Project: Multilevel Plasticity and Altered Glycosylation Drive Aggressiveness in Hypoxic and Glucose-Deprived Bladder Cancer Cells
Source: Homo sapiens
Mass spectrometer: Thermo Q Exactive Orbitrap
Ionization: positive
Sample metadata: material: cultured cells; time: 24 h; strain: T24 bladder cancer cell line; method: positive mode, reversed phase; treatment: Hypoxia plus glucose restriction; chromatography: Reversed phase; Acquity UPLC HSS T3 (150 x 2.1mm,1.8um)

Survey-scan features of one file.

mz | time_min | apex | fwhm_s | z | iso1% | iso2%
534.5029 | 10.33 | 1.4e5 | 150 | - | - | -
562.5339 | 10.33 | 1.1e5 | 147 | - | - | -
512.5189 | 10.33 | 9.2e4 | 156 | - | - | -
552.5505 | 10.33 | 8.3e4 | 102 | - | - | -
483.4752 | 10.33 | 8.2e4 | 191 | - | - | -
328.2844 | 10.33 | 8.2e4 | 9 | - | - | -
471.4754 | 10.33 | 7.6e4 | 158 | - | - | -
564.5501 | 10.33 | 7.6e4 | 119 | - | - | -
540.5510 | 10.33 | 5.0e4 | 15 | - | - | -
200.2009 | 10.33 | 4.4e4 | 12 | - | - | -
538.5344 | 10.35 | 1.3e5 | 154 | 1 | 51 | -
526.5344 | 10.35 | 9.7e4 | 159 | - | - | -
544.4874 | 10.35 | 7.4e4 | 115 | - | - | -
497.4910 | 10.35 | 7.2e4 | 137 | - | - | -
530.4718 | 10.35 | 7.0e4 | 159 | - | - | -
757.5543 | 10.35 | 4.4e4 | 20 | - | - | -
551.4277 | 10.35 | 4.2e4 | 11 | - | - | -
333.2997 | 10.37 | 9.4e4 | 12 | - | - | -
472.4880 | 10.37 | 9.2e4 | 169 | - | - | -
500.4251 | 10.37 | 4.3e4 | 11 | - | - | -
424.3632 | 10.37 | 3.9e4 | 12 | - | - | -
297.2787 | 10.40 | 6.0e4 | 20 | - | - | -
311.2577 | 10.42 | 1.1e5 | 16 | - | - | -
306.2425 | 10.46 | 8.1e4 | 378 | - | - | -
186.2217 | 10.46 | 7.3e4 | 370 | - | - | -
496.4877 | 10.49 | 1.9e5 | 187 | - | - | -
532.4873 | 10.49 | 1.0e5 | 159 | - | - | -
577.5541 | 10.49 | 4.1e4 | 7 | - | - | -
664.3924 | 10.51 | 1.1e5 | 7 | - | - | -
131.0687 | 10.51 | 4.7e4 | 18 | - | - | -
259.1903 | 10.53 | 1.6e5 | 9 | - | - | -
137.1070 | 10.53 | 5.6e4 | 40 | - | - | -
174.0665 | 10.53 | 5.3e4 | 32 | - | - | -
477.4288 | 10.53 | 4.3e4 | 15 | - | - | -
90.0749 | 10.53 | 4.2e4 | 8 | - | - | -
505.4601 | 10.55 | 4.8e4 | 20 | - | - | -
482.4720 | 10.58 | 2.1e5 | 190 | - | - | -
425.2869 | 10.58 | 2.1e5 | 5 | - | - | -
403.3050 | 10.58 | 2.1e5 | 5 | - | - | -
484.4878 | 10.58 | 1.5e5 | 191 | 1 | 47 | -
620.3663 | 10.58 | 1.2e5 | 7 | - | - | -
86.0970 | 10.58 | 7.2e4 | 32 | - | - | -
507.4757 | 10.58 | 5.9e4 | 148 | - | - | -
150.0864 | 10.58 | 5.2e4 | 16 | - | - | -
280.2632 | 10.58 | 4.8e4 | 9 | - | - | -
492.4562 | 10.60 | 1.9e5 | 230 | - | - | -
470.4722 | 10.60 | 1.8e5 | 208 | - | - | -
514.4410 | 10.60 | 6.0e4 | 32 | - | - | -
123.0554 | 10.60 | 5.7e4 | 12 | - | - | -
177.0545 | 10.60 | 5.4e4 | 18 | - | - | -
354.3364 | 10.62 | 1.6e5 | 8 | - | - | -
465.4285 | 10.62 | 6.4e4 | 40 | - | - | -
176.1351 | 10.62 | 6.3e4 | 122 | - | - | -
129.1105 | 10.62 | 4.4e4 | 15 | - | - | -
284.2945 | 10.64 | 2.3e5 | 7 | - | - | -
516.4563 | 10.64 | 8.9e4 | 195 | - | - | -
150.0309 | 10.64 | 4.8e4 | 12 | - | - | -
642.2090 | 10.67 | 1.6e5 | 11 | 1 | 55 | -
136.0032 | 10.67 | 1.2e5 | 45 | - | - | -
486.4096 | 10.69 | 7.1e4 | 205 | - | - | -
174.1200 | 10.69 | 5.6e4 | 72 | - | - | -
571.5299 | 10.69 | 5.5e4 | 31 | - | - | -
125.0599 | 10.69 | 4.5e4 | 5 | - | - | -
517.3668 | 10.71 | 2.7e5 | 5 | - | - | -
436.3936 | 10.71 | 1.4e5 | 178 | - | - | -
430.4406 | 10.71 | 1.2e5 | 86 | - | - | -
474.4095 | 10.71 | 1.0e5 | 108 | - | - | -
165.0562 | 10.71 | 9.9e4 | 304 | - | - | -
458.3779 | 10.71 | 9.1e4 | 264 | - | - | -
451.4128 | 10.71 | 6.5e4 | 24 | - | - | -
563.5204 | 10.71 | 5.4e4 | 20 | - | - | -
463.4129 | 10.71 | 5.0e4 | 20 | - | - | -
480.4562 | 10.73 | 2.2e5 | 222 | - | - | -
490.4406 | 10.73 | 1.5e5 | 134 | - | - | -
504.4561 | 10.73 | 1.3e5 | 189 | - | - | -
458.4720 | 10.73 | 1.2e5 | 195 | - | - | -
440.4250 | 10.73 | 7.8e4 | 304 | - | - | -
527.4271 | 10.73 | 6.9e4 | 30 | - | - | -
630.5261 | 10.73 | 5.4e4 | 12 | - | - | -
908.2347 | 10.73 | 5.3e4 | 35 | - | - | -
149.0599 | 10.73 | 4.5e4 | 9 | - | - | -
136.0374 | 10.76 | 2.8e5 | 11 | - | - | -
137.0186 | 10.76 | 2.0e5 | 316 | - | - | -
136.0070 | 10.76 | 1.6e5 | 9 | - | - | -
530.4470 | 10.76 | 1.2e5 | 143 | - | - | -
452.4250 | 10.76 | 1.1e5 | 247 | 1 | 43 | -
136.0348 | 10.76 | 1.0e5 | 16 | - | - | -
216.1747 | 10.76 | 6.7e4 | 123 | - | - | -
137.1325 | 10.76 | 5.9e4 | 22 | - | - | -
199.1302 | 10.76 | 5.9e4 | 11 | - | - | -
603.4580 | 10.76 | 5.3e4 | 13 | - | - | -
428.4251 | 10.76 | 5.2e4 | 38 | - | - | -
173.1325 | 10.78 | 3.1e5 | 5 | - | - | -
211.1692 | 10.78 | 3.0e5 | 5 | - | - | -
193.1587 | 10.78 | 3.0e5 | 5 | - | - | -
170.0964 | 10.78 | 2.5e5 | 320 | - | - | -
468.4563 | 10.78 | 2.4e5 | 217 | 1 | 37 | -
175.1481 | 10.78 | 2.4e5 | 5 | - | - | -
494.4720 | 10.78 | 2.0e5 | 195 | 1 | 47 | -
582.4777 | 10.78 | 2.0e5 | 313 | - | - | -
408.3082 | 10.78 | 1.8e5 | 7 | - | - | -
450.4094 | 10.78 | 1.5e5 | 206 | - | - | -
464.4251 | 10.78 | 1.4e5 | 164 | - | - | -
214.1801 | 10.78 | 1.4e5 | 4 | - | - | -
442.4406 | 10.78 | 1.2e5 | 183 | - | - | -
446.3780 | 10.78 | 1.1e5 | 201 | - | - | -
170.1539 | 10.78 | 9.3e4 | 65 | - | - | -
426.4093 | 10.78 | 6.7e4 | 63 | - | - | -
213.0231 | 10.78 | 6.6e4 | 26 | - | - | -
175.0814 | 10.78 | 6.3e4 | 62 | - | - | -
566.4466 | 10.78 | 5.6e4 | 30 | - | - | -
150.0434 | 10.78 | 5.0e4 | 24 | - | - | -
98.0718 | 10.80 | 3.0e5 | 350 | - | - | -
517.4434 | 10.80 | 2.5e5 | 178 | - | - | -
118.1059 | 10.80 | 2.4e5 | 323 | - | - | -
144.0808 | 10.80 | 2.4e5 | 480 | - | - | -
454.4405 | 10.80 | 1.5e5 | 177 | - | - | -
448.3937 | 10.80 | 1.4e5 | 309 | - | - | -
457.4596 | 10.80 | 5.8e4 | 127 | - | - | -
584.5413 | 10.80 | 5.0e4 | 27 | - | - | -
313.2734 | 10.82 | 1.2e5 | 11 | - | - | -
518.4718 | 10.82 | 1.2e5 | 191 | - | - | -
481.4598 | 10.82 | 8.8e4 | 213 | - | - | -
422.3778 | 10.82 | 7.6e4 | 182 | - | - | -
206.0997 | 10.82 | 5.5e4 | 42 | - | - | -
149.9884 | 10.82 | 5.3e4 | 34 | - | - | -
103.1315 | 10.85 | 3.3e5 | 443 | - | - | -
413.3193 | 10.85 | 2.4e5 | 7 | - | - | -
460.3936 | 10.85 | 1.2e5 | 316 | - | - | -
194.0800 | 10.85 | 7.8e4 | 338 | - | - | -
151.0368 | 10.85 | 5.9e4 | 58 | - | - | -
136.0045 | 10.87 | 3.2e5 | 13 | - | - | -
136.0406 | 10.87 | 1.3e5 | 20 | - | - | -
138.0280 | 10.87 | 1.2e5 | 313 | - | - | -
434.3779 | 10.87 | 1.1e5 | 198 | - | - | -
488.4249 | 10.87 | 9.5e4 | 246 | - | - | -
472.3940 | 10.87 | 8.0e4 | 317 | - | - | -
148.1121 | 10.87 | 6.7e4 | 125 | - | - | -
150.0434 | 10.87 | 5.5e4 | 79 | - | - | -
106.0656 | 10.89 | 3.3e5 | 835 | - | - | -
476.4250 | 10.89 | 1.2e5 | 237 | - | - | -
496.4207 | 10.89 | 1.0e5 | 8 | - | - | -
183.0127 | 10.89 | 9.2e4 | 221 | - | - | -
136.0380 | 10.91 | 2.6e5 | 13 | - | - | -
554.1755 | 10.91 | 2.6e5 | 5 | - | - | -
478.4407 | 10.91 | 1.6e5 | 216 | - | - | -
700.5708 | 10.91 | 1.4e5 | 13 | - | - | -
452.3945 | 10.91 | 1.1e5 | 5 | - | - | -
408.3683 | 10.91 | 1.0e5 | 5 | - | - | -
184.0052 | 10.91 | 9.3e4 | 305 | - | - | -
621.5041 | 10.91 | 8.3e4 | 302 | - | - | -
500.4252 | 10.91 | 5.9e4 | 118 | - | - | -
455.4440 | 10.91 | 5.2e4 | 49 | - | - | -
156.0809 | 10.91 | 5.2e4 | 19 | - | - | -
198.1853 | 10.94 | 3.2e5 | 8 | - | - | -
211.1693 | 10.94 | 2.9e5 | 7 | - | - | -
175.1482 | 10.94 | 2.1e5 | 7 | - | - | -
163.1482 | 10.94 | 1.9e5 | 8 | - | - | -
181.1587 | 10.94 | 1.7e5 | 7 | - | - | -
227.1641 | 10.94 | 1.2e5 | 5 | - | - | -
168.1244 | 10.94 | 1.0e5 | 397 | - | - | -
174.1681 | 10.94 | 9.4e4 | 181 | - | - | -
144.1747 | 10.96 | 1.4e5 | 341 | - | - | -
174.1357 | 10.96 | 8.6e4 | 34 | - | - | -
214.0156 | 10.96 | 5.6e4 | 32 | - | - | -
90.0920 | 10.96 | 4.9e4 | 16 | - | - | -
189.1103 | 10.96 | 4.8e4 | 9 | - | - | -
349.2372 | 10.98 | 2.5e5 | 13 | - | - | -
123.0919 | 10.98 | 1.9e5 | 338 | - | - | -
466.4406 | 10.98 | 1.8e5 | 203 | - | - | -
190.1261 | 10.98 | 1.6e5 | 323 | - | - | -
438.4095 | 10.98 | 1.1e5 | 193 | - | - | -
121.9663 | 10.98 | 7.3e4 | 124 | - | - | -
121.0651 | 10.98 | 7.3e4 | 102 | - | - | -
505.4602 | 10.98 | 6.2e4 | 9 | - | - | -
449.3972 | 10.98 | 5.7e4 | 51 | - | - | -
447.3471 | 10.98 | 5.6e4 | 15 | - | - | -
134.0603 | 10.98 | 5.3e4 | 11 | - | - | -
111.1172 | 10.98 | 5.0e4 | 16 | - | - | -
620.5415 | 10.98 | 4.8e4 | 9 | - | - | -
172.1155 | 11.00 | 2.3e5 | 7 | - | - | -
109.0764 | 11.00 | 1.4e5 | 318 | - | - | -
594.4775 | 11.00 | 1.3e5 | 302 | - | - | -
338.3415 | 11.00 | 1.0e5 | 77 | - | - | -
116.0531 | 11.00 | 9.8e4 | 134 | - | - | -
518.4485 | 11.00 | 9.4e4 | 162 | - | - | -
479.4442 | 11.00 | 7.6e4 | 157 | - | - | -
172.1525 | 11.00 | 7.6e4 | 394 | - | - | -
505.4975 | 11.02 | 1.9e5 | 164 | - | - | -
565.4429 | 11.02 | 1.6e5 | 197 | - | - | -
543.5141 | 11.02 | 1.5e5 | 300 | - | - | -
553.4989 | 11.02 | 1.4e5 | 240 | - | - | -
599.5209 | 11.02 | 1.0e5 | 306 | - | - | -
424.3935 | 11.02 | 9.4e4 | 129 | - | - | -
583.5302 | 11.02 | 8.6e4 | 35 | - | - | -
502.4405 | 11.02 | 8.4e4 | 201 | - | - | -
557.5300 | 11.02 | 8.2e4 | 309 | - | - | -
159.1573 | 11.02 | 7.6e4 | 213 | - | - | -
551.4277 | 11.02 | 7.0e4 | 75 | - | - | -
503.4814 | 11.02 | 6.5e4 | 27 | - | - | -
